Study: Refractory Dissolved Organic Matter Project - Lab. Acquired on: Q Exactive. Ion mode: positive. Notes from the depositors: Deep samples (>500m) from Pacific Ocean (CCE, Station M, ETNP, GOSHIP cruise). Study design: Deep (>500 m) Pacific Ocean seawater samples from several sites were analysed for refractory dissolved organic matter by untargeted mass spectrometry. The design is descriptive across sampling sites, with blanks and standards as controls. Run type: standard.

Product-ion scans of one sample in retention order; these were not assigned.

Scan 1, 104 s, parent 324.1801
{"MZ": [163.0618,232.0972,244.1438,252.1227,260.0929,262.1503,264.1241,270.0294,278.0987,279.1338,288.0887,296.1117,306.1012,306.1388,306.1729,307.0956,307.1300,324.1822],
 "intensity": [10,8,13,9,13,15,8,21,18,8,10,8,29,28,12,7,11,999]}

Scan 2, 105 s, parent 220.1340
{"MZ": [136.0615,174.0908,192.0655,192.1002,202.0850,202.1226,220.1324],
 "intensity": [11,8,6,7,18,6,999]}

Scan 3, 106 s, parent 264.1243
{"MZ": [144.0646,190.0855,196.0952,218.0801,218.1153,220.1329,228.1006,236.0913,236.1271,246.0760,246.1113,246.1492,247.0339,247.1066,264.1216],
 "intensity": [11,7,8,12,20,8,6,8,14,15,130,10,8,7,999]}

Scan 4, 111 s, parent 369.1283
{"MZ": [261.1247,275.1018,279.1366,289.1169,291.0978,293.1102,305.1132,306.0993,307.1286,309.1105,319.0917,323.1229,325.1425,333.1065,337.1026,351.1177,352.1036,369.1313],
 "intensity": [16,38,17,21,31,25,37,14,49,19,131,71,21,87,101,999,17,863]}

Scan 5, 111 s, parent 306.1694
{"MZ": [96.0805,247.0703,260.0893,260.1297,261.1236,274.1439,278.1039,288.0137,288.0889,288.1294,288.1617,289.1195,306.1716],
 "intensity": [9,25,10,9,7,22,9,7,11,13,9,11,999]}

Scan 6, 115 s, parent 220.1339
{"MZ": [136.0212,136.0612,174.0895,188.1060,192.0998,202.0853,220.1325],
 "intensity": [5,16,5,9,6,17,999]}

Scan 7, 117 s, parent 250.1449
{"MZ": [176.1066,190.0853,204.1009,206.0794,206.1176,208.0351,218.0787,222.1120,232.0423,232.0607,232.0963,232.1154,232.1303,250.1432],
 "intensity": [10,6,9,5,7,12,9,7,5,6,34,10,16,999]}

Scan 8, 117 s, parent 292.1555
{"MZ": [169.0851,209.1164,245.1115,246.0755,246.1121,260.0921,264.0861,264.1213,274.0666,274.1033,274.1409,274.1682,275.1018,275.1383,292.1548],
 "intensity": [7,7,10,7,5,6,6,12,10,16,32,12,5,6,999]}

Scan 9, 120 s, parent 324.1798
{"MZ": [163.0608,232.0970,234.1126,260.0891,262.1080,264.0832,265.1183,278.0982,279.1324,288.1254,292.0794,296.1097,306.0937,306.1383,306.1730,307.0952,307.1298,324.1814],
 "intensity": [17,8,7,11,7,10,7,23,12,9,27,11,42,26,10,7,25,999]}

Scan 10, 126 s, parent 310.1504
{"MZ": [180.1012,232.0947,246.1098,248.1280,250.1431,264.0843,264.1230,265.1185,274.1060,278.0999,291.1331,292.0763,292.1137,292.1562,292.1898,293.1146,310.1490],
 "intensity": [22,6,6,6,5,10,11,6,11,12,12,13,33,11,24,9,999]}

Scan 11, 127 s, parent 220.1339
{"MZ": [136.0207,202.0849,220.1322],
 "intensity": [7,10,999]}

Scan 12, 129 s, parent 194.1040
{"MZ": [124.0501,162.0907,166.0855,176.0695,176.1061,194.1032],
 "intensity": [8,23,6,8,24,999]}

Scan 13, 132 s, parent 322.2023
{"MZ": [304.1192,305.1131,305.1496,322.1994],
 "intensity": [6,13,9,999]}

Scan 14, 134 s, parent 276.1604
{"MZ": [85.0279,230.0800,248.0889,258.0389,258.1145,258.1454,259.1060,276.1599],
 "intensity": [6,5,6,8,9,9,6,999]}

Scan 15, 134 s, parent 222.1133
{"MZ": [91.0537,130.0859,150.0910,162.0916,176.0696,176.1063,178.0861,178.1220,180.0642,190.0856,194.0804,194.1163,204.0653,204.1012,204.1380,205.0133,222.1117],
 "intensity": [18,12,8,8,7,181,8,7,5,14,13,20,19,507,19,9,999]}

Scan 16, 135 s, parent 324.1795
{"MZ": [261.1234,262.1071,263.1373,265.1193,275.1017,279.0994,279.1336,280.1153,281.1488,289.1177,290.0995,293.1132,293.1584,307.0941,307.1290,307.1727,308.1122,324.1805],
 "intensity": [35,47,44,52,34,33,138,35,53,62,37,164,51,66,394,64,58,999]}

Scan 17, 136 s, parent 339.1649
{"MZ": [226.0817,236.0676,267.1808,275.1006,277.1657,279.0987,293.1126,293.1519,295.1764,303.1034,303.1342,307.0919,307.1284,321.1078,321.1475,322.0916,322.1288,339.1622],
 "intensity": [185,9,44,10,71,11,25,12,25,9,9,10,13,51,90,9,11,999]}

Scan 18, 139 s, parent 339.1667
{"MZ": [154.0965,226.0817,236.0665,249.1710,267.1807,277.1654,279.0970,293.1161,293.1586,295.1757,303.1355,307.1285,311.1704,321.1084,321.1520,339.1639],
 "intensity": [5,214,12,7,53,87,6,8,9,29,6,7,5,14,65,999]}

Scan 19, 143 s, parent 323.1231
{"MZ": [234.1129,247.1087,261.1234,263.1026,273.0857,273.1243,277.1198,277.1570,279.1334,279.1723,287.1026,291.0987,291.1342,295.1310,305.1144,305.1506,306.0993,323.1253],
 "intensity": [12,9,21,16,24,10,35,13,19,10,49,57,24,10,211,110,11,999]}

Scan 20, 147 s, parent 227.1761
{"MZ": [181.1010,183.0220,199.0729,199.1101,209.0936,209.1293,227.1772],
 "intensity": [134,552,271,274,189,127,999]}

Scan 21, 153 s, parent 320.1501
{"MZ": [230.1534,246.1481,258.1487,276.1587,302.1040,302.1403,320.1497],
 "intensity": [63,17,28,27,9,15,999]}

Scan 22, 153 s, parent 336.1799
{"MZ": [318.1350,318.1709,336.1805],
 "intensity": [6,10,999]}

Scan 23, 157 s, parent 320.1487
{"MZ": [230.1531,258.1481,276.1592,302.1409,320.1505],
 "intensity": [108,83,61,11,999]}

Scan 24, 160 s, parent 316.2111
{"MZ": [84.0804,86.0962,102.0909,123.1165,159.0652,176.0913,184.1689,204.1386,216.1225,238.1058,242.1381,256.1530,260.1482,271.1073,284.0696,298.1684,298.2014,299.1404],
 "intensity": [25,21,322,108,63,317,38,38,999,27,138,69,45,23,24,40,25,24]}

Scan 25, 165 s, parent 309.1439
{"MZ": [231.1109,233.1270,259.1064,263.1371,273.1212,277.1172,291.1331,309.1472],
 "intensity": [19,22,23,31,22,22,170,999]}

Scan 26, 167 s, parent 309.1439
{"MZ": [105.8640,125.8782,233.1289,277.1197,291.1334,307.2324,309.1464],
 "intensity": [10,10,29,23,85,9,999]}

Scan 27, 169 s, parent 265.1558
{"MZ": [163.1116,205.0988,219.1165,219.1492,220.0961,220.1333,221.1280,229.1339,230.1170,233.0923,233.1291,237.1247,247.1096,247.1435,248.0903,248.1275,265.1539],
 "intensity": [5,7,7,8,9,6,7,10,7,20,9,8,37,235,7,22,999]}

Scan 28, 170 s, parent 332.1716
{"MZ": [314.1496,314.1957],
 "intensity": [312,999]}

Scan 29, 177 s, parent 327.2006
{"MZ": [89.0592,133.0854,309.1472,327.1976],
 "intensity": [162,149,45,999]}

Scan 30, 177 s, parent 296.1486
{"MZ": [149.0957,160.0753,165.0905,191.1061,192.1009,208.1325,223.1318,232.1324,238.1067,250.1087,250.1431,251.1463,254.1383,264.1223,278.1032,278.1362,278.1759,296.1505],
 "intensity": [35,27,60,46,52,30,19,32,53,22,231,21,38,18,29,29,34,999]}

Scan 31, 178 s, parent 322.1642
{"MZ": [276.1602,322.1645],
 "intensity": [8,999]}

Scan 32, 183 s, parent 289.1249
{"MZ": [99.0435,257.0548,271.0707,289.1247],
 "intensity": [12,13,8,999]}

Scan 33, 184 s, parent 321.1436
{"MZ": [178.1098,245.1273,261.1226,271.1066,275.1400,277.1535,289.1172,303.1329,303.1660,321.1458],
 "intensity": [10,9,12,103,7,61,47,230,11,999]}

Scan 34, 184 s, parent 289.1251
{"MZ": [186.0866,201.0896,215.1052,227.1197,229.0996,243.1100,244.0953,245.1279,245.1633,257.0584,257.0931,257.1279,261.0859,261.1245,271.0753,271.1084,271.1459,289.1208],
 "intensity": [18,8,7,13,25,11,8,33,7,11,16,59,8,24,12,40,19,999]}

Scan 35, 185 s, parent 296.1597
{"MZ": [162.1021,278.1761,279.1360,296.1613],
 "intensity": [15,9,7,999]}

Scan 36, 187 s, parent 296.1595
{"MZ": [162.1022,278.1011,278.1406,278.1773,279.1366,296.1619],
 "intensity": [16,6,6,6,6,999]}

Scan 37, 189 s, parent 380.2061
{"MZ": [362.1978,380.2069],
 "intensity": [18,999]}

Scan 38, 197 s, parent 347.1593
{"MZ": [287.1398,315.0988,315.1327,319.1628,329.1128,329.1496,347.1610],
 "intensity": [10,6,123,11,6,12,999]}

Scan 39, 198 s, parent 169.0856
{"MZ": [69.0331,81.0696,85.0642,95.0851,98.0054,99.0801,109.0644,111.0437,123.0801,127.0750,137.0229,141.0538,141.0694,141.0905,151.0751,151.1114,154.0767,169.0863],
 "intensity": [24,15,14,9,9,42,156,332,222,295,9,14,31,31,137,62,14,999]}

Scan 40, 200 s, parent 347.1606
{"MZ": [241.0979,287.1402,315.1330,319.1655,329.1516,347.1623],
 "intensity": [6,5,339,10,7,999]}

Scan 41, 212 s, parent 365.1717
{"MZ": [315.1313,333.1433,347.1231,347.1590,365.1703],
 "intensity": [11,36,6,94,999]}

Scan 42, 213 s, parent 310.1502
{"MZ": [310.1500,310.2003,310.2362],
 "intensity": [999,164,34]}

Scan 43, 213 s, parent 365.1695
{"MZ": [179.1172,315.1329,333.1433,347.1591,365.1722],
 "intensity": [6,12,38,85,999]}

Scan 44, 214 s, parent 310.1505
{"MZ": [292.1178,293.1157,293.1524,310.1505],
 "intensity": [7,5,6,999]}

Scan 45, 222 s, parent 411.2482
{"MZ": [77.0736,97.8836,119.8795,142.9478,144.1480,182.8476,261.2160,323.8367,340.6828],
 "intensity": [949,870,821,919,884,884,808,876,999]}

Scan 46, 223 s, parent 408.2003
{"MZ": [114.1021,250.0833,366.1790,408.1953],
 "intensity": [147,183,20,999]}

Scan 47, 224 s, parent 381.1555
{"MZ": [195.0643,349.1402,363.1592,363.1917],
 "intensity": [999,801,812,784]}

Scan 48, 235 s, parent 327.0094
{"MZ": [157.0755,158.0833,199.0972,200.1049,203.1059,248.1273,266.1383,276.0853,280.1534,281.1570,284.9869,294.0974,294.1308,308.1170,308.1485,308.1848,309.1472,327.0091],
 "intensity": [45,255,351,999,44,42,31,31,104,33,32,44,47,56,56,45,31,550]}

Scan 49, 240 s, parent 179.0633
{"MZ": [119.0850,133.1006,137.0592,137.0956,151.0748,151.1109,161.0594,161.0955,179.0626],
 "intensity": [6,9,6,9,12,5,7,10,999]}

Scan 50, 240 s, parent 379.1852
{"MZ": [305.1131,315.1349,318.1690,319.1299,319.1690,335.1986,337.1388,347.1240,347.1590,360.1830,361.1376,361.1755,379.1879],
 "intensity": [5,11,9,7,13,6,6,23,513,7,9,37,999]}

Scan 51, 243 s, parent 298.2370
{"MZ": [128.0705,198.1118,206.0794,220.0968,224.0907,224.1635,238.1065,238.1794,248.0905,252.1236,254.1901,266.1019,266.1374,266.1726,280.1167,280.1898,298.2364],
 "intensity": [7,260,9,8,9,11,17,17,8,9,20,23,10,8,16,157,999]}

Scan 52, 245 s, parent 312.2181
{"MZ": [115.0745,182.0440,200.0544,212.1271,220.0949,234.1110,238.1066,252.1215,262.1062,266.1379,276.1938,280.0804,280.1171,294.0963,294.1332,294.1725,294.2051,312.2173],
 "intensity": [19,61,31,707,17,24,14,35,27,19,21,31,60,14,50,22,429,999]}

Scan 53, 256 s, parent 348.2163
{"MZ": [316.1896,348.2158],
 "intensity": [45,999]}

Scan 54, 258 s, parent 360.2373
{"MZ": [60.0440,102.0544,103.0577,120.0651,121.0692,147.1162,159.1162,199.1474,201.1264,217.1581,227.1425,245.1530,263.1635,324.2158,325.2193,342.2266,343.2300,360.2420],
 "intensity": [28,448,42,421,37,45,26,29,23,34,26,44,35,42,30,299,193,999]}

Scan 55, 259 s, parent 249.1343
{"MZ": [161.0956,175.0752,175.0858,175.1108,189.0529,189.0890,189.1262,203.0699,203.1044,204.0999,207.0999,217.0981,221.0979,221.1293,231.0630,231.0767,231.0999,231.1366],
 "intensity": [310,277,237,275,369,749,251,223,399,185,206,999,450,212,234,182,294,197]}

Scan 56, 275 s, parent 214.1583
{"MZ": [213.0694,213.1438,214.0746,214.1217,214.1580],
 "intensity": [121,6,39,84,999]}

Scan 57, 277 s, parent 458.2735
{"MZ": [55.0401,60.8869,85.9804,96.0803,104.8963,170.9049,176.9438,191.8066,194.8219,330.1723],
 "intensity": [120,123,144,999,131,139,145,151,135,219]}

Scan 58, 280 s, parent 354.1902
{"MZ": [88.0388,95.0850,155.1062,180.1013,203.1061,216.1384,226.1062,244.1319,248.1635,262.1432,276.1590,294.1690,308.1848,310.2366,322.1289,322.1657,336.2186,354.1926],
 "intensity": [91,51,58,17,18,31,36,20,28,40,18,104,584,41,23,66,18,999]}

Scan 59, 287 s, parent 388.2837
{"MZ": [326.2834,370.2727,388.2870],
 "intensity": [8,9,999]}

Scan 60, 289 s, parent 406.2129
{"MZ": [91.0532,119.0845,152.0687,216.1381,346.1267,370.2355,388.2032,406.2164],
 "intensity": [6,7,10,23,5,11,345,999]}

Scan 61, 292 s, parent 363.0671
{"MZ": [65.9995,94.0769,167.9981,232.8955,233.0982,271.1088,280.0833,288.2101,289.1204,297.8568,303.1348,317.1514,331.1283,331.1668,345.1452,345.1815,345.2183,345.2500],
 "intensity": [177,199,194,188,274,271,198,198,207,175,621,313,916,999,183,220,323,697]}

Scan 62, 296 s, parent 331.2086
{"MZ": [330.2053,330.2428,331.0531,331.1657,331.2088],
 "intensity": [102,42,36,393,999]}

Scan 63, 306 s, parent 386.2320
{"MZ": [72.0952,190.1579,368.2247,386.2319],
 "intensity": [6,96,9,999]}

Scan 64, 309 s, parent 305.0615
{"MZ": [202.1218,217.0838,217.1213,227.1043,230.1165,231.0982,245.0812,245.1190,245.1283,257.0581,259.1300,260.1278,264.2313,273.1230,277.1248,287.1025,287.1325,287.1602],
 "intensity": [66,67,88,63,92,128,87,109,122,209,91,61,106,999,84,126,92,80]}

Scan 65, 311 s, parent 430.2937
{"MZ": [190.1586,274.2155,412.2837,430.2971],
 "intensity": [28,127,53,999]}

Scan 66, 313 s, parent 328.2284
{"MZ": [214.1578,229.1817,230.1851,328.2259],
 "intensity": [9,592,108,999]}

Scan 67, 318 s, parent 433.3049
{"MZ": [141.0542,164.1065,219.1121,397.2843,415.2942,433.3071],
 "intensity": [20,51,17,31,170,999]}

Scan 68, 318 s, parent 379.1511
{"MZ": [249.1226,253.1173,254.1013,259.1069,277.1179,287.1017,291.1332,301.1178,303.1325,304.1175,305.1126,309.1438,319.1280,330.0957,337.1400,347.1224,351.1541,379.1477],
 "intensity": [23,26,37,83,39,34,393,40,28,33,49,59,157,28,23,52,388,999]}

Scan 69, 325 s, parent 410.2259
{"MZ": [154.0859,164.1066,208.1329,310.1741,372.2524,373.2558,410.2267],
 "intensity": [8,6,5,6,20,6,999]}

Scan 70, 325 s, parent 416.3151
{"MZ": [176.1064,186.1271,188.1427,214.1581,215.1665,226.1584,286.8839,330.2550,372.1628,380.2946,398.2666,398.3078,410.2008,416.3210],
 "intensity": [10,32,7,13,14,30,6,7,5,13,8,19,10,999]}

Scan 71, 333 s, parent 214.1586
{"MZ": [214.1585],
 "intensity": [999]}

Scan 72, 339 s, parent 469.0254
{"MZ": [59.0867,67.0282,110.9912,112.9404,134.0657,154.8738,156.1005,191.1245,220.9549,236.1250,238.1420,258.8138,264.1197,373.1043,376.0745,395.2529,450.1129,458.8417],
 "intensity": [178,168,164,171,164,178,582,195,175,247,524,165,208,187,285,192,999,197]}

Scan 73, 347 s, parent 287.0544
{"MZ": [147.0910,219.1122,227.1058,255.1157,271.2033,287.0546],
 "intensity": [5,32,7,8,7,999]}

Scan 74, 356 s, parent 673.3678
{"MZ": [176.1063,177.1108,206.1171,234.1116,585.3510,586.3543,673.3671],
 "intensity": [453,70,69,52,335,172,999]}
